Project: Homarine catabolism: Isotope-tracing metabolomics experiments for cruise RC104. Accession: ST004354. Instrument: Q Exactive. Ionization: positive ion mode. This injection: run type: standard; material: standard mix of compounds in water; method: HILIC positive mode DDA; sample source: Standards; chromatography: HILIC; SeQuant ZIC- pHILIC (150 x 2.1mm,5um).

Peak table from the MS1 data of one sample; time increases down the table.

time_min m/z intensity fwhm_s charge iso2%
15.71 141.006 8.1e3 20 - -
15.73 160.097 1.3e4 12 - -
15.73 158.154 1.1e4 54 - -
15.73 390.939 1.1e4 19 - -
15.73 350.017 9.9e3 24 - -
15.75 352.259 1.1e4 16 - -
15.75 167.093 1.0e4 30 - -
15.77 212.986 4.0e4 242 - -
15.77 142.048 1.8e4 10 - -
15.77 125.047 1.7e4 40 - -
15.77 354.977 1.0e4 10 - -
15.77 103.551 9.4e3 46 - -
15.80 84.045 8.3e3 10 - -
15.80 186.054 7.9e3 24 - -
15.80 271.974 7.8e3 34 - -
15.80 185.058 7.7e3 32 - -
15.82 215.088 1.8e4 34 - -
15.82 165.012 1.0e4 31 - -
15.82 229.199 7.8e3 12 - -
15.82 199.169 7.7e3 7 - -
15.82 181.163 7.6e3 15 - -
15.84 125.071 1.9e4 132 - -
15.84 208.073 1.2e4 45 - -
15.84 396.394 1.0e4 54 - -
15.87 280.999 1.4e4 68 - -
15.87 168.025 1.0e4 42 - -
15.87 164.177 9.2e3 12 - -
15.87 170.027 8.6e3 32 - -
15.87 141.022 8.0e3 44 - -
15.87 268.977 7.9e3 20 - -
15.87 129.102 7.7e3 13 - -
15.89 438.997 2.3e4 47 - -
15.89 175.123 9.8e3 12 - -
15.89 159.061 9.4e3 48 - -
15.89 440.995 8.7e3 11 - -
15.89 285.988 8.0e3 19 - -
15.91 60.058 3.6e4 240 - -
15.91 649.881 1.4e4 44 - -
15.91 183.081 1.1e4 41 - -
15.91 498.914 1.1e4 9 - -
15.93 142.048 1.8e4 12 - -
15.93 77.039 8.4e3 8 - -
15.93 95.086 8.1e3 17 - -
15.95 256.975 8.3e3 26 - -
15.97 181.048 3.7e4 211 - -
15.97 123.007 3.2e4 87 - -
15.97 294.979 1.0e4 20 - -
15.97 200.034 7.9e3 19 - -
16.00 186.185 9.4e3 49 - -
16.00 343.295 9.4e3 45 - -
16.00 316.995 9.3e3 17 - -
16.02 186.961 1.5e4 137 - -
16.02 261.143 1.3e4 43 - -
16.02 300.965 9.7e3 13 - -
16.02 100.040 9.3e3 57 - -
16.04 115.060 3.1e4 13 - -
16.04 144.138 1.4e4 73 - -
16.04 125.107 1.3e4 23 - -
16.04 285.988 1.2e4 9 - -
16.04 144.102 1.1e4 66 - -
16.04 226.024 9.4e3 168 - -
16.07 142.048 1.8e4 6 - -
16.07 123.394 1.7e4 16 - -
16.07 229.199 1.3e4 46 - -
16.07 209.070 1.1e4 71 - -
16.07 330.975 1.0e4 39 - -
16.07 454.960 9.9e3 46 - -
16.07 225.984 8.2e3 6 - -
16.07 162.984 8.0e3 22 - -
16.09 237.001 1.4e4 119 - -
16.09 97.085 1.1e4 87 - -
16.09 111.541 7.9e3 11 - -
16.12 223.050 1.8e4 223 - -
16.12 229.950 1.1e4 23 - -
16.12 225.037 1.0e4 54 - -
16.14 142.048 1.6e4 24 - -
16.14 122.073 1.6e4 7 - -
16.14 209.052 9.5e3 56 - -
16.14 126.020 8.4e3 73 - -
16.14 212.938 8.4e3 19 - -
16.14 113.071 7.9e3 7 - -
16.14 77.039 7.7e3 19 - -
16.14 670.866 7.6e3 21 - -
16.16 286.985 1.4e4 36 - -
16.16 315.004 1.3e4 17 - -
16.16 98.072 1.2e4 36 - -
16.16 198.128 8.6e3 50 - -
16.18 236.953 9.1e3 12 - -
16.18 269.974 7.8e3 20 - -
16.20 219.989 1.5e4 169 - -
16.20 105.074 1.0e4 36 - -
16.20 301.952 1.0e4 12 - -
16.23 164.034 1.3e4 10 - -
16.23 145.985 7.9e3 14 - -
16.25 99.531 1.8e4 43 - -
16.25 91.543 1.1e4 30 - -
16.25 225.984 1.1e4 14 - -
16.25 303.959 8.8e3 16 - -
16.25 390.939 8.3e3 23 - -
16.25 123.057 8.2e3 30 - -
16.28 190.956 1.9e4 38 - -
16.28 147.008 1.1e4 57 - -
16.28 103.552 9.8e3 19 - -
16.28 106.053 8.0e3 29 - -
16.30 544.937 1.5e4 31 - -
16.30 257.153 1.3e4 51 - -
16.30 145.028 1.2e4 27 - -
16.30 125.107 1.2e4 7 - -
16.30 217.107 1.2e4 107 - -
16.30 154.948 1.1e4 22 - -
16.30 112.062 1.1e4 38 - -
16.30 164.028 9.9e3 83 - -
16.30 354.977 7.6e3 14 - -
16.32 122.688 2.5e4 27 - -
16.32 123.394 2.4e4 18 - -
16.32 308.990 1.2e4 76 - -
16.32 159.061 8.4e3 30 - -
16.32 88.089 8.2e3 11 - -
16.34 164.611 1.5e4 33 - -
16.34 648.885 1.3e4 57 - -
16.34 83.039 9.7e3 9 - -
16.34 290.269 9.3e3 16 - -
16.34 104.050 9.0e3 41 - -
16.34 240.985 8.5e3 13 - -
16.36 102.536 3.4e4 12 - -
16.36 524.896 1.1e4 81 - -
16.36 352.259 1.0e4 36 - -
16.36 139.050 9.0e3 8 - -
16.36 300.965 8.3e3 9 - -
16.38 123.112 1.5e4 19 - -
16.38 104.124 1.1e4 21 - -
16.38 747.830 9.3e3 15 - -
16.41 256.263 1.4e4 43 - -
16.41 243.016 1.2e4 37 - -
16.41 499.951 1.1e4 65 - -
16.41 132.966 1.1e4 38 - -
16.41 525.893 8.5e3 18 - -
16.41 144.031 8.4e3 20 - -
16.43 454.960 1.2e4 7 - -
16.43 104.031 9.4e3 17 - -
16.43 141.022 8.5e3 19 - -
16.43 294.979 8.1e3 16 - -
16.45 279.001 2.1e4 138 - -
16.45 104.382 1.8e4 12 - -
16.45 394.006 1.6e4 19 - -
16.45 223.021 1.5e4 21 - -
16.45 512.894 1.3e4 48 - -
16.45 426.948 1.2e4 15 - -
16.45 99.056 9.9e3 20 - -
16.48 156.983 3.4e4 169 - -
16.48 416.977 1.4e4 37 - -
16.48 149.117 1.4e4 50 - -
16.48 418.951 1.2e4 33 - -
16.48 309.953 1.1e4 15 - -
16.48 185.057 9.1e3 24 - -
16.50 91.030 2.5e4 30 - -
16.50 104.087 2.5e4 16 - -
16.50 254.999 1.7e4 114 - -
16.50 247.983 1.3e4 40 - -
16.50 112.100 1.3e4 92 - -
16.50 104.051 9.6e3 11 - -
16.50 164.028 9.1e3 7 - -
16.50 99.971 8.9e3 15 - -
16.50 148.097 8.7e3 18 - -
16.52 104.382 2.9e4 16 - -
16.52 103.833 2.7e4 22 - -
16.52 106.114 2.5e4 24 - -
16.52 123.394 2.0e4 16 - -
16.52 103.087 1.4e4 35 - -
16.52 101.028 1.3e4 38 - -
16.52 164.611 1.3e4 10 - -
16.52 256.975 1.1e4 27 - -
16.52 122.969 1.0e4 10 - -
16.52 141.006 9.4e3 21 - -
16.55 142.048 1.9e4 12 - -
16.55 104.163 1.7e4 17 - -
16.55 123.016 1.4e4 12 - -
16.55 226.034 1.4e4 13 - -
16.55 234.185 8.8e3 22 - -
16.55 229.950 8.6e3 10 - -
16.55 73.078 8.0e3 23 - -
16.57 160.097 1.5e4 20 - -
16.57 663.861 1.4e4 106 - -
16.57 358.201 1.1e4 49 - -
16.57 126.020 9.7e3 13 - -
16.57 199.169 8.2e3 20 - -
16.59 125.047 2.0e4 108 - -
16.59 123.065 1.6e4 72 - -
16.59 74.531 1.5e4 116 - -
16.59 199.180 1.5e4 40 - -
16.59 165.030 1.0e4 38 - -
16.59 274.274 9.2e3 19 - -
16.59 470.938 8.6e3 21 - -
16.61 103.551 1.6e4 17 - -
16.61 304.936 1.0e4 13 - -
16.63 215.089 2.1e4 48 - -
16.63 313.143 1.3e4 148 - -
16.63 101.079 1.2e4 63 - -
16.65 60.081 1.6e4 12 - -
16.65 243.207 1.2e4 8 - -
